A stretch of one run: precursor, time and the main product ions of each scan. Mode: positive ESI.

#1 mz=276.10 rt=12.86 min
{"mz_values": [261.0850,259.0754,258.1732,249.1700,248.1423,239.9520,233.0483,232.1499,230.2242,217.0418,216.2491,213.9566,202.0096,201.2119,195.9026,186.2021,162.1214,149.9549,149.0279,147.9563,136.0856,98.1137],
 "intensity_values": [11,27,100,6,8,11,6,6,18,2,14,3,7,8,3,4,3,3,2,3,4,6]}

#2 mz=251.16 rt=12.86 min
{"mz_values": [233.8861,233.0139,223.0814,221.0254,215.1765,209.1027,205.0527,194.8734,193.1325,192.0899,191.1030,189.1073,182.1420,181.0732,176.9365,175.0968,173.0724,161.0759,152.1115,146.0635,125.0575,109.0320],
 "intensity_values": [8,100,11,6,9,2,11,2,6,2,12,4,2,2,2,4,7,2,2,2,2,3]}

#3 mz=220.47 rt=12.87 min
{"mz_values": [206.1320,203.0336,202.0044,193.0285,192.0411,179.0523,178.0714,176.1494,175.1395,173.9830,170.1618,164.8244,164.1110,163.1834,161.1062,157.0376,151.1236,146.1085,137.1199,130.9921,125.1611,114.0847],
 "intensity_values": [14,44,100,30,6,12,14,10,15,36,5,12,14,11,24,5,5,7,10,4,5,6]}

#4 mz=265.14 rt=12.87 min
{"mz_values": [248.0227,247.0394,237.1251,229.1451,223.0793,218.9357,208.9660,207.0766,205.9197,205.0031,200.9797,194.9384,194.2167,187.1673,182.8435,165.1042,163.0880,161.0941,159.1412,147.1489,140.8918,122.0314],
 "intensity_values": [3,100,10,9,13,9,8,3,3,7,2,2,4,5,3,2,2,3,3,2,3,2]}

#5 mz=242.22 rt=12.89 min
{"mz_values": [225.1427,224.1649,214.1516,211.9538,200.1448,198.2490,197.1809,196.2129,185.8754,182.0829,180.9718,179.1101,178.0501,172.1958,168.0839,161.8768,160.1981,154.0481,141.9945,141.0905,139.9629,113.9687],
 "intensity_values": [35,38,13,3,4,2,4,4,2,7,5,2,1,2,2,1,3,78,4,16,100,1]}

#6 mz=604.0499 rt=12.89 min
{"mz_values": [586.1562,585.2761,576.1593,573.5803,568.1316,560.3049,558.2702,541.2698,525.0025,524.4960,522.2333,521.3010,481.4118,476.0996,467.3383,440.4171,416.0678,350.2814,303.0808,284.3022,226.0574,180.1885],
 "intensity_values": [75,100,6,5,16,19,20,9,13,7,6,5,8,59,5,14,8,9,6,6,21,6]}

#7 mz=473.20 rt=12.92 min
{"mz_values": [456.1263,455.1056,454.1795,445.2457,437.0695,436.2222,427.1545,426.3013,424.2148,412.1776,402.4496,384.0875,380.1012,379.1825,370.1783,367.0146,364.3138,346.0875,345.2694,327.3053,271.2427,256.1372],
 "intensity_values": [26,100,67,7,26,9,40,8,8,12,8,9,10,8,12,7,6,19,29,11,11,7]}

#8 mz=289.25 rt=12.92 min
{"mz_values": [289.2506,272.0934,271.0288,262.1316,261.1272,247.9150,247.2311,244.1077,243.0951,234.2398,226.9628,219.1047,214.1127,207.2415,205.1486,191.9892,167.1034,160.9854,144.9854,130.0851,115.9765,98.0984],
 "intensity_values": [12,7,100,6,10,5,4,5,11,3,5,4,56,4,3,4,3,2,4,4,46,6]}

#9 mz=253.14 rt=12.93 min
{"mz_values": [235.0420,234.0502,225.0651,216.8880,211.9562,211.0798,210.0841,209.0864,207.0033,206.0871,199.1528,197.1045,195.1592,192.9652,189.2083,179.8318,161.1281,157.0116,147.0148,125.0401,122.9199,113.1339],
 "intensity_values": [100,8,4,5,2,3,2,7,13,3,3,7,12,3,6,2,3,3,2,4,5,7]}

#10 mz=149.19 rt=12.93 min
{"mz_values": [131.0257,122.0356,106.9277,104.8595,80.9167,80.1056],
 "intensity_values": [100,36,24,21,7,16]}

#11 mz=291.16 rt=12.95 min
{"mz_values": [274.1671,273.0390,269.2255,263.1937,261.2173,255.1138,248.1389,247.2833,246.0244,245.2247,237.1409,235.0285,231.2251,229.0007,216.9289,202.9954,190.0057,188.9178,178.1383,163.9571,163.2126,127.9162],
 "intensity_values": [10,100,7,9,4,6,18,10,4,17,6,5,11,6,7,4,7,6,3,5,4,3]}

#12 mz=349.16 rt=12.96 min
{"mz_values": [340.7215,331.0542,330.3625,320.9405,312.9549,305.1169,303.9828,303.1308,294.8699,287.2495,285.1421,261.1051,255.2561,233.0703,216.2710,205.1513,185.1731,175.1613,173.1553,157.0617,156.0710,133.0908],
 "intensity_values": [5,100,6,5,3,4,4,26,4,2,2,4,7,3,4,3,3,23,4,3,2,3]}

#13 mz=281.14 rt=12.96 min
{"mz_values": [263.7769,263.1143,259.1729,254.0489,253.0314,249.1098,245.0416,239.1377,234.9924,234.0731,223.2035,221.1251,215.1837,208.2587,203.2233,181.0449,155.1249,148.9821,139.0303,117.1272,114.1450,106.9947],
 "intensity_values": [3,100,4,4,14,12,14,7,23,3,8,4,4,7,4,2,7,4,4,5,3,2]}

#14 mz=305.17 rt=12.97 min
{"mz_values": [288.0476,287.0722,286.1923,276.8671,275.2174,273.1395,272.2958,269.1353,262.1957,260.9951,260.2434,259.0864,244.9623,243.3082,242.1417,241.0285,227.2510,217.1301,205.1516,203.0431,169.0857,98.1346],
 "intensity_values": [8,100,5,6,3,4,3,18,3,10,5,10,7,5,3,8,3,5,4,4,3,4]}

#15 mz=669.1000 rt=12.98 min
{"mz_values": [669.1072,652.0128,651.2518,650.2872,636.5522,634.1619,631.6276,626.2512,622.2286,619.3652,614.9374,608.1341,607.3752,588.1135,580.3943,569.2320,566.3179,543.7988,508.1779,489.0549,450.2788,330.2368],
 "intensity_values": [37,16,100,33,23,33,56,17,27,18,40,33,29,35,20,16,13,16,18,27,19,15]}

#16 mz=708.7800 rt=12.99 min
{"mz_values": [700.3511,699.4605,692.3672,691.6207,691.0438,690.2211,675.2833,673.3433,672.3099,665.1669,664.2436,663.3782,658.2805,654.2182,647.1134,645.1516,628.0542,550.0102,537.8938,452.2158,440.4528,382.2454],
 "intensity_values": [14,24,6,19,84,28,13,25,17,7,100,6,8,21,7,8,20,11,19,15,8,8]}

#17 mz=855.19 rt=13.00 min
{"mz_values": [837.2771,836.7059,824.5574,818.7851,811.3334,793.1108,775.0882,754.9211,651.5951,615.2540,521.0773,436.2107],
 "intensity_values": [100,70,33,9,3,18,15,16,21,17,31,12]}

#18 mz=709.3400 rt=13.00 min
{"mz_values": [700.2758,692.2399,691.1157,681.3669,673.2110,672.6202,665.5059,656.2183,653.0924,648.1221,647.2416,637.0062,627.1192,625.4962,615.3585,605.1442,559.2028,526.1335,510.9010,403.1708,355.1667,265.1933],
 "intensity_values": [25,57,100,6,32,10,38,14,11,7,19,19,5,17,24,12,8,6,7,11,19,10]}

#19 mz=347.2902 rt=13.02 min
{"mz_values": [329.0891,311.2725,214.1028,174.1461,156.0457],
 "intensity_values": [5,1,100,85,11]}

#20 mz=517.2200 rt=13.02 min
{"mz_values": [511.5345,500.0103,499.1526,480.8560,470.9907,463.1439,456.3872,454.6642,452.9006,446.3444,429.0588,417.4464,391.0493,390.2105,389.1390,379.2958,372.0502,371.2615,355.2536,345.2079,279.1423,176.9883],
 "intensity_values": [5,3,81,5,4,4,6,3,8,4,10,4,3,12,100,4,7,18,5,4,3,3]}

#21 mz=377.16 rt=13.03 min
{"mz_values": [368.6965,359.9559,359.1009,358.2088,355.9293,348.8585,344.0612,341.1364,333.3735,331.1430,319.0812,317.1688,313.3377,312.1171,303.2118,295.2058,287.1333,263.1429,262.1258,259.0096,232.0074,217.1919],
 "intensity_values": [5,13,100,62,5,4,5,14,8,41,5,9,10,5,8,8,6,6,4,8,5,6]}

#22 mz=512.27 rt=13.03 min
{"mz_values": [503.8112,503.2250,495.0237,494.1172,493.3107,481.1871,477.1842,476.0816,471.4838,468.0418,467.1107,463.7339,449.1123,438.2994,416.2225,385.0173,372.4384,367.3565,364.2118,360.1776,349.1871,173.1190],
 "intensity_values": [8,17,68,100,9,7,94,24,9,19,9,9,14,8,8,10,20,16,7,8,7,23]}

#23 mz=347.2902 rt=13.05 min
{"mz_values": [331.1087,330.0941,320.1530,312.1019,302.9659,301.9395,295.1288,290.1776,289.0774,285.0882,278.1240,215.1799,214.1697,175.0561,174.1188,157.1375,156.1083,113.9134],
 "intensity_values": [8,22,2,8,5,2,1,2,1,1,1,62,100,47,72,8,15,1]}

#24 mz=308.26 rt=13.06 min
{"mz_values": [291.0481,290.1197,272.1661,265.1755,262.8961,262.1942,248.8278,248.0947,235.0195,231.2336,224.2163,207.0887,204.0220,203.1302,189.0864,175.1597,161.1524,151.0970,135.1008,133.1027,121.1472,119.0130],
 "intensity_values": [25,100,5,5,5,17,3,23,2,3,2,5,50,8,4,3,12,2,2,3,3,6]}

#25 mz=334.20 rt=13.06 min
{"mz_values": [317.0644,316.1523,314.1697,306.2872,302.3430,298.2731,291.8816,289.1739,288.1484,274.0191,270.1223,248.2408,244.1082,243.2887,233.0564,207.2525,206.1999,201.1959,189.1940,188.1931,183.1003,149.0946],
 "intensity_values": [22,100,2,7,6,7,2,17,19,11,6,3,7,4,56,3,7,2,3,2,4,10]}

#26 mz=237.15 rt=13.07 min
{"mz_values": [222.2077,220.1305,219.0964,207.1276,206.0710,201.1578,192.9980,191.9050,191.0741,181.1579,179.9500,177.7907,177.0771,163.9865,163.1402,157.1343,155.0448,148.9877,147.0573,139.0101,137.1185,133.1605],
 "intensity_values": [3,3,100,2,2,7,4,3,23,6,2,4,21,3,11,2,2,4,5,4,4,4]}

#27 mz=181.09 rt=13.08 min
{"mz_values": [172.1233,163.0769,153.0672,152.1110,149.1636,145.0522,139.8209,138.9819,137.1228,135.0409,125.1326,123.0516,121.8776,121.0419,95.0342],
 "intensity_values": [2,24,7,1,3,1,2,100,1,6,1,4,1,4,2]}

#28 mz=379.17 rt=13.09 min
{"mz_values": [363.0377,361.9657,361.0042,360.3434,356.8274,350.2160,343.2216,341.2992,335.0728,334.1828,333.2791,332.0206,325.1773,322.2122,321.2552,319.0676,315.1123,311.0876,283.0134,265.3078,194.9766,167.1431],
 "intensity_values": [2,16,100,3,2,4,19,4,7,10,14,11,2,4,5,7,14,3,3,6,5,3]}

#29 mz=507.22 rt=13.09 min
{"mz_values": [490.1652,489.2106,488.4235,480.1779,479.3540,471.1149,463.1200,462.2359,447.1773,444.1808,434.7919,421.4065,419.1441,417.0901,405.2820,344.9722,336.2723,319.0090,303.1611,239.0351,235.2872,191.2241],
 "intensity_values": [15,100,9,7,16,19,24,13,9,8,10,5,11,7,8,7,12,7,6,6,6,5]}

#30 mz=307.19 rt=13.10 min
{"mz_values": [290.0922,289.0781,288.2004,276.0902,274.9731,271.0048,261.0760,259.1344,249.1235,245.1517,243.0635,235.2224,233.1088,228.9471,221.1988,220.2461,216.8971,210.8604,191.1657,162.9977,159.0740,145.0439],
 "intensity_values": [14,100,17,14,13,12,17,7,3,12,9,3,7,6,4,6,6,6,8,5,7,3]}

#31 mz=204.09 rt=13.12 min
{"mz_values": [189.0769,187.2262,185.9998,176.0590,167.9312,163.9617,162.0149,160.9814,159.9516,157.9855,144.0418,137.9290,136.0847,133.9098,126.9916,126.1028,99.0540],
 "intensity_values": [4,8,100,31,23,2,12,9,3,10,5,7,4,4,3,45,2]}

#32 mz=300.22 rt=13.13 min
{"mz_values": [283.0786,282.1604,279.0740,272.2957,268.1442,264.3311,257.2430,255.0060,240.7926,240.1744,236.0479,222.0422,214.2163,179.0987],
 "intensity_values": [11,20,3,2,2,1,2,4,2,100,2,2,4,3]}

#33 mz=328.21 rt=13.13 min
{"mz_values": [328.2121,311.0008,310.0495,307.9245,300.1710,295.9678,292.9722,292.1006,283.0338,282.1563,269.1059,268.2199,265.0755,258.2308,255.9870,254.1518,240.2410,230.2500,202.0672,161.0742,154.9526,154.0741],
 "intensity_values": [16,48,100,9,20,5,11,24,51,7,6,14,13,5,5,12,4,4,8,4,10,4]}

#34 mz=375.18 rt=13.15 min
{"mz_values": [360.1673,358.1647,357.1509,356.2221,347.0257,344.8342,343.0877,338.8444,337.6581,331.3520,330.2038,329.0950,316.1045,315.1673,313.3112,306.9685,289.7953,251.0072,205.0837,197.1162,195.1920,178.0762],
 "intensity_values": [7,22,100,22,9,12,18,22,8,13,30,23,7,18,10,8,7,7,8,7,7,8]}

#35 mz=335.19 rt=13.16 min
{"mz_values": [318.1514,317.1026,306.2647,299.1787,291.2689,290.1304,289.1619,288.0721,287.0065,274.9325,270.8519,257.2525,253.0182,250.0460,246.9786,245.1900,234.1532,229.0644,207.2379,205.1346,164.1931,162.1584],
 "intensity_values": [13,100,3,23,7,6,16,3,5,6,3,9,4,3,4,6,3,4,5,3,7,5]}

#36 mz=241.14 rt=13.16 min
{"mz_values": [226.2128,224.1594,222.9969,213.0137,205.0487,199.9755,199.1594,196.8777,196.2234,195.0867,187.1145,185.0387,183.0433,180.9205,180.1285,171.1959,165.1708,161.1340,158.1434,137.0100,135.0962,99.0341],
 "intensity_values": [11,2,100,15,12,4,10,2,3,7,2,4,5,4,2,2,2,5,8,3,3,5]}

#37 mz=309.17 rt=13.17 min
{"mz_values": [291.9635,291.0720,289.9691,281.1844,277.1187,273.9132,273.1960,266.1297,265.0276,264.1453,263.0493,262.2460,249.2566,247.1735,245.2805,235.0160,231.0098,217.9724,208.7767,207.1522,179.8424,147.0907],
 "intensity_values": [7,100,2,11,3,3,30,3,3,9,6,2,5,3,5,2,6,2,5,2,4,2]}

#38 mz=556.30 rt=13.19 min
{"mz_values": [539.1327,538.1951,537.1522,524.1322,521.0463,520.1750,507.2432,506.3671,504.2140,503.2046,496.2054,495.0778,493.0193,488.0312,411.0569,393.3178,344.7902,331.8420,305.0844,302.7190,279.0589,173.0224],
 "intensity_values": [57,67,10,9,100,25,9,6,12,15,11,16,22,7,30,19,6,6,6,11,12,23]}

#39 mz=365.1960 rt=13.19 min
{"mz_values": [348.2864,347.7284,347.1295,346.3690,337.2153,329.1867,322.1904,321.3283,320.2014,319.2022,309.2010,305.1021,304.2520,301.2033,287.3328,285.1533,283.3283,264.1123,235.2401,233.1639,228.9307,195.0243],
 "intensity_values": [22,6,100,9,5,24,4,9,9,25,4,3,4,6,4,7,11,3,9,5,7,3]}

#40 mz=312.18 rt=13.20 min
{"mz_values": [294.9606,294.0957,277.0450,276.1073,270.0495,268.0407,267.0116,265.9531,257.9762,252.1865,249.1577,247.9873,239.1280,238.0837,232.0313,229.0401,209.0244,192.9547,174.2124,172.0650,130.0365,100.0332],
 "intensity_values": [60,100,4,32,17,7,56,17,10,16,13,9,4,8,6,4,4,5,7,5,5,5]}

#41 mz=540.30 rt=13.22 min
{"mz_values": [530.4989,523.1831,522.3611,521.8373,509.9547,504.9314,504.0832,497.3336,496.1537,495.0260,494.4487,487.1956,477.2865,459.1570,413.1728,411.8908,394.3481,389.1418,367.1237,328.2441,294.8377,261.2363],
 "intensity_values": [11,25,54,3,12,24,14,11,17,19,6,10,100,8,11,7,6,4,3,6,3,10]}

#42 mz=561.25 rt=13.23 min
{"mz_values": [543.2930,542.3385,530.1638,525.2559,524.3671,507.9089,497.3484,473.2963,461.2222,455.1579,437.3128,434.1830,433.3708,416.4679,415.2716,399.3062,390.1784,389.2375,377.1767,376.0337,358.9345,166.9478],
 "intensity_values": [83,47,10,18,10,12,16,21,15,16,16,33,100,37,66,12,11,14,12,14,10,10]}

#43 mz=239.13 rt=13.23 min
{"mz_values": [222.0917,220.9915,211.0690,207.1181,203.2151,196.9990,196.1544,194.9705,193.0785,180.1274,179.1544,176.9994,171.1288,165.0275,155.1083,154.0091,153.0682,151.0237,148.9112,147.1604,133.1738,123.1442],
 "intensity_values": [6,100,4,4,17,7,3,4,15,5,16,4,4,6,6,5,3,14,4,6,6,12]}

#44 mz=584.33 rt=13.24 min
{"mz_values": [575.6015,566.9700,566.1660,565.1519,555.9360,549.1548,548.2266,545.8676,541.6035,521.2313,508.5495,496.0571,495.2336,479.2277,468.4420,460.2516,438.1339,400.2253,393.0932,385.2083,332.1592,173.1174],
 "intensity_values": [33,60,100,27,24,26,41,14,14,34,13,16,13,18,30,21,18,20,13,18,19,25]}

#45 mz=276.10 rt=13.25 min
{"mz_values": [261.2500,259.0215,258.1424,257.1443,249.1470,244.1762,239.8231,234.2012,232.2532,231.0362,230.2222,219.0030,206.1586,198.1983,187.1984,184.1133,176.1387,134.1197,124.1158],
 "intensity_values": [1,6,100,9,9,16,6,2,8,4,17,5,11,3,5,3,11,3,2]}

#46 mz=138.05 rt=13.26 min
{"mz_values": [120.1057,109.8805,96.9167,95.9333],
 "intensity_values": [100,21,6,51]}

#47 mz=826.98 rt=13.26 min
{"mz_values": [808.7808,808.2072,796.0834,794.3007,792.2267,782.3664,754.5389,725.9918,679.8638,332.2095],
 "intensity_values": [17,100,3,8,16,46,18,16,6,9]}

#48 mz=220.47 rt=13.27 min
{"mz_values": [205.1169,203.9594,202.9978,202.0432,193.1667,190.2364,186.9712,179.0697,177.9789,177.0193,173.7853,162.8582,159.9938,156.1177,138.0420,120.8828,116.0873,110.9593,109.9593,94.8863],
 "intensity_values": [7,24,88,100,2,11,13,34,17,15,10,5,16,7,6,10,9,3,7,5]}

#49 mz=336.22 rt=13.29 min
{"mz_values": [318.9196,318.0679,300.0659,294.1059,291.0618,289.8580,277.1199,276.0214,274.3055,273.1689,272.1690,250.0984,236.1396,234.1522,221.1143,206.1675,190.0784,176.1589,172.1128,160.9211,118.8567,116.9682],
 "intensity_values": [17,49,3,100,6,4,4,14,3,3,3,5,2,11,4,3,12,2,3,5,4,3]}

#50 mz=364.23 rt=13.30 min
{"mz_values": [355.2216,347.0683,346.1327,335.1427,332.1483,329.0310,328.1539,322.1099,319.1897,318.3271,310.0910,304.2109,301.2859,294.2122,284.1411,263.1096,260.2294,247.1965,217.9590,182.1741,177.9992,156.0744],
 "intensity_values": [6,23,53,2,2,5,9,10,3,7,3,6,4,2,3,3,100,2,9,2,2,9]}

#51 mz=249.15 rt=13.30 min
{"mz_values": [234.2289,231.1407,230.2783,221.0524,213.1099,206.9877,203.1454,192.9551,190.9121,189.1769,187.1757,185.1613,175.1095,163.1034,161.0339,159.1132,157.1471,146.9626,144.9448,143.0640,139.1567,109.1035],
 "intensity_values": [2,100,7,16,18,5,30,1,4,16,2,12,2,11,7,3,2,3,16,4,1,1]}

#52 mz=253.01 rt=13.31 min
{"mz_values": [235.0661,234.1229,224.2321,217.1709,215.9344,211.1145,210.2531,206.9604,205.9971,199.2153,197.1461,195.0461,193.0895,190.9426,189.1405,181.8030,181.0496,178.0311,136.9917,124.9975,107.0133,81.0944],
 "intensity_values": [100,18,4,5,4,5,3,16,6,7,2,7,9,4,3,3,3,3,4,27,86,3]}

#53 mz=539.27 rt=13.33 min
{"mz_values": [529.5355,522.2786,521.7073,521.1655,520.2548,509.0751,507.5655,504.4968,503.8855,495.1698,494.3229,481.4613,476.2118,473.1128,437.3422,433.9190,407.3115,397.1110,380.2831,332.2575,264.2990,172.9770],
 "intensity_values": [5,19,9,100,13,5,9,10,10,7,13,13,11,5,10,7,10,6,5,6,7,9]}

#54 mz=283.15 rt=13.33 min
{"mz_values": [266.1435,265.0484,264.1332,255.0092,253.1727,247.9718,247.1958,241.8700,241.1202,237.1362,223.0537,221.9044,207.2424,198.1462,195.0426,182.8669,179.2269,177.0573,161.1311,150.9471,130.8721,119.1244],
 "intensity_values": [10,100,7,17,3,3,23,4,3,11,18,2,2,4,4,3,3,4,3,2,3,2]}

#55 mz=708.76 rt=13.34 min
{"mz_values": [692.1143,691.3120,690.1629,687.0440,685.8973,680.0372,673.9502,673.1899,672.0060,664.2502,663.1564,659.8936,652.5645,642.1585,630.5623,628.4066,608.7292,569.9980,516.0103,492.1577,346.9857,339.3128],
 "intensity_values": [15,30,100,21,35,16,23,45,73,28,21,28,37,12,15,20,18,12,13,17,24,11]}

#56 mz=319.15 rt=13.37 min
{"mz_values": [310.3341,302.1314,301.1528,291.1950,289.1225,287.0843,283.1395,277.2270,273.0924,265.1883,263.2171,261.0345,259.1853,258.1016,257.1077,256.3143,255.1603,247.1539,231.2319,213.0309,144.1548,121.1239],
 "intensity_values": [6,5,100,6,3,5,26,4,18,8,5,4,7,5,15,8,13,6,3,4,4,5]}

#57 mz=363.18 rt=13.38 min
{"mz_values": [346.1876,345.0659,344.1887,338.1304,335.1692,332.8012,327.1625,326.1373,321.1814,319.1389,317.6959,317.0782,315.9563,303.2213,299.2116,281.0979,277.0932,255.0877,245.2029,237.1120,153.0539,124.9850],
 "intensity_values": [2,100,16,7,2,3,10,3,8,6,5,3,4,6,5,5,3,2,2,5,3,2]}

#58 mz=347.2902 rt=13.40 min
{"mz_values": [331.1741,330.1623,321.2138,320.1008,312.0195,306.1738,305.2298,303.2247,302.0356,289.1470,273.9907,270.1232,266.0152,261.1608,257.9367,247.2358,215.1987,214.1085,175.0865,174.1293,139.0045,115.0764],
 "intensity_values": [7,37,2,2,9,3,2,5,3,3,2,3,2,2,3,2,90,96,62,100,3,2]}

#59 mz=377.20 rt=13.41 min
{"mz_values": [368.1337,360.1067,359.0320,357.9575,348.2101,347.3839,341.4193,340.8839,333.1028,331.8647,330.8022,329.2252,323.1530,316.3691,313.9646,312.8143,263.1872,262.2550,226.9287,201.0981,195.2012,162.1405],
 "intensity_values": [6,15,100,15,4,3,5,17,4,5,5,3,6,3,6,3,5,4,4,3,7,3]}

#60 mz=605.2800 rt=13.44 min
{"mz_values": [587.0954,586.4510,573.3066,570.0080,569.2072,561.3218,558.9780,547.2256,544.9506,519.0695,517.2549,500.2246,489.3420,478.5721,477.1634,459.1963,441.4469,432.8856,389.1346,380.6952,371.1479,239.2433],
 "intensity_values": [100,4,22,4,12,15,9,10,5,7,6,5,5,16,31,10,4,6,11,4,8,4]}

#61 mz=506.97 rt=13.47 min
{"mz_values": [497.0634,489.0042,488.1505,486.3465,478.9324,475.4390,471.1277,465.0563,463.3506,462.3125,460.1177,448.2524,443.3814,442.3255,434.1774,414.0093,402.7674,331.3440,235.2243,233.0117,207.0739,196.2147],
 "intensity_values": [17,100,74,5,6,10,13,6,12,7,6,8,13,6,7,5,8,5,6,12,5,6]}

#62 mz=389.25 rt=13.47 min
{"mz_values": [372.2666,370.9970,361.1551,353.3500,345.1544,343.0797,331.3426,327.0755,326.2593,325.1598,313.3272,311.2731,309.3025,299.2289,289.2604,287.3370,278.9930,273.2885,252.9618,247.2162,223.1387,209.0473],
 "intensity_values": [24,100,8,22,15,5,6,11,6,8,8,10,6,21,7,9,10,6,6,7,5,8]}

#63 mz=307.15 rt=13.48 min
{"mz_values": [289.8125,288.9670,279.0406,271.1605,262.2932,261.0532,247.1490,245.1189,238.8249,229.2315,227.2403,225.0823,220.0825,219.1849,207.0891,200.9670,192.9971,176.9306,175.0375,169.2199,144.8855,135.0194],
 "intensity_values": [5,100,7,17,4,16,3,7,2,7,2,3,2,3,2,3,3,5,2,5,3,4]}

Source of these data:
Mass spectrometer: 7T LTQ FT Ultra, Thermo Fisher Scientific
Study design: Dissolved organic matter in reef seawater was profiled to test how sponge metabolism changes its composition. Seawater entering (inhalant) and exiting (exhalent) two Caribbean sponge species was compared with off reef seawater.
This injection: method: reverse phase LC, positive ESI, FT-ICR; run type: pooled QC
Data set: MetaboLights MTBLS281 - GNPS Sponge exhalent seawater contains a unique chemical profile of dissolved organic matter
